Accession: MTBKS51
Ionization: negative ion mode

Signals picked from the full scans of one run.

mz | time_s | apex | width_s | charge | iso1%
157.931 | 830 | 5.1e0 | 3 | - | -
102.953 | 831 | 1.8e1 | 8 | - | -
518.984 | 831 | 1.1e1 | 7 | - | -
117.931 | 832 | 5.5e1 | 68 | - | -
485.286 | 832 | 4.8e1 | 8 | 1 | 45
200.862 | 832 | 3.2e1 | 6 | - | -
274.793 | 832 | 1.3e1 | 7 | - | -
113.931 | 832 | 1.9e1 | 13 | - | -
176.862 | 833 | 1.0e1 | 5 | - | -
183.016 | 833 | 7.2e0 | 3 | - | -
101.937 | 834 | 2.0e1 | 5 | - | -
142.950 | 834 | 8.1e0 | 11 | - | -
486.291 | 834 | 1.8e1 | 6 | - | -
118.932 | 835 | 2.1e1 | 10 | - | -
113.926 | 835 | 1.3e1 | 5 | - | -
162.983 | 836 | 6.2e0 | 4 | - | -
837.474 | 837 | 2.6e1 | 4 | - | -
683.479 | 837 | 1.5e1 | 6 | - | -
451.330 | 838 | 2.1e1 | 7 | - | -
102.942 | 838 | 2.1e1 | 8 | - | -
145.924 | 838 | 1.1e1 | 9 | - | -
114.940 | 839 | 2.6e1 | 12 | - | -
300.878 | 839 | 9.1e0 | 3 | - | -
101.936 | 839 | 2.0e1 | 4 | - | -
713.182 | 839 | 1.1e1 | 4 | - | -
134.899 | 840 | 2.7e1 | 13 | - | -
183.017 | 840 | 9.1e0 | 8 | - | -
201.862 | 841 | 1.2e1 | 4 | - | -
198.868 | 841 | 5.1e0 | 6 | - | -
806.597 | 841 | 1.3e1 | 4 | - | -
344.866 | 841 | 1.1e1 | 5 | - | -
1106.892 | 841 | 6.1e0 | 4 | - | -
199.856 | 842 | 4.5e1 | 12 | - | -
118.931 | 842 | 1.8e1 | 4 | - | -
669.491 | 842 | 7.1e0 | 4 | - | -
316.875 | 842 | 7.1e0 | 4 | - | -
117.929 | 842 | 5.1e1 | 5 | - | -
174.869 | 843 | 3.2e1 | 17 | - | -
216.858 | 843 | 2.1e1 | 6 | - | -
112.991 | 843 | 1.3e1 | 6 | - | -
104.931 | 843 | 5.1e0 | 5 | - | -
260.802 | 843 | 4.1e0 | 5 | - | -
127.935 | 843 | 1.0e1 | 3 | - | -
144.926 | 844 | 4.8e1 | 37 | - | -
128.930 | 844 | 9.1e0 | 4 | - | -
833.504 | 844 | 5.1e0 | 5 | - | -
136.897 | 845 | 1.4e1 | 7 | - | -
145.931 | 845 | 1.3e1 | 7 | - | -
176.863 | 845 | 9.1e0 | 4 | - | -
123.909 | 845 | 8.1e0 | 3 | - | -
477.195 | 845 | 9.1e0 | 7 | - | -
572.440 | 846 | 6.1e0 | 7 | - | -
1539.883 | 847 | 7.1e0 | 5 | - | -
173.876 | 847 | 6.1e0 | 4 | - | -
174.873 | 848 | 2.8e1 | 3 | - | -
201.859 | 848 | 9.1e0 | 6 | - | -
429.798 | 848 | 7.2e0 | 4 | - | -
405.287 | 848 | 6.1e0 | 6 | - | -
755.444 | 848 | 1.3e1 | 4 | - | -
189.859 | 848 | 8.6e0 | 5 | - | -
101.934 | 849 | 3.4e1 | 7 | - | -
685.502 | 849 | 2.6e1 | 5 | - | -
136.893 | 849 | 1.3e1 | 4 | - | -
686.520 | 849 | 1.1e1 | 6 | - | -
199.856 | 849 | 4.1e1 | 11 | - | -
217.874 | 850 | 1.4e1 | 4 | - | -
165.042 | 850 | 6.1e0 | 4 | - | -
395.250 | 850 | 5.1e0 | 5 | - | -
125.934 | 850 | 3.4e1 | 5 | - | -
134.896 | 850 | 2.7e1 | 11 | - | -
134.900 | 851 | 3.0e1 | 13 | - | -
114.939 | 851 | 2.8e1 | 16 | - | -
118.937 | 851 | 1.4e1 | 5 | - | -
102.936 | 851 | 2.3e1 | 5 | - | -
216.856 | 851 | 2.2e1 | 5 | - | -
113.930 | 851 | 2.1e1 | 30 | - | -
447.255 | 851 | 1.2e1 | 4 | - | -
477.184 | 851 | 5.1e0 | 4 | - | -
325.190 | 852 | 1.5e1 | 4 | - | -
172.872 | 853 | 1.3e1 | 7 | - | -
141.926 | 853 | 9.1e0 | 4 | - | -
838.494 | 854 | 2.1e1 | 7 | - | -
102.946 | 855 | 2.0e1 | 6 | - | -
197.864 | 855 | 1.0e1 | 5 | - | -
142.937 | 855 | 9.1e0 | 3 | - | -
137.010 | 856 | 1.9e1 | 12 | - | -
325.198 | 856 | 1.6e1 | 5 | - | -
649.629 | 856 | 7.1e0 | 5 | - | -
101.938 | 856 | 2.6e1 | 5 | - | -
183.861 | 856 | 9.1e0 | 7 | - | -
837.480 | 857 | 2.7e1 | 3 | - | -
118.905 | 857 | 1.1e1 | 4 | - | -
201.859 | 857 | 1.4e1 | 6 | - | -
283.784 | 858 | 1.2e1 | 7 | - | -
862.551 | 858 | 6.1e0 | 5 | - | -
486.294 | 858 | 1.5e1 | 6 | - | -
136.895 | 859 | 1.6e1 | 8 | - | -
697.479 | 860 | 2.1e1 | 5 | - | -
325.185 | 860 | 1.9e1 | 3 | - | -
757.452 | 860 | 1.2e1 | 5 | - | -
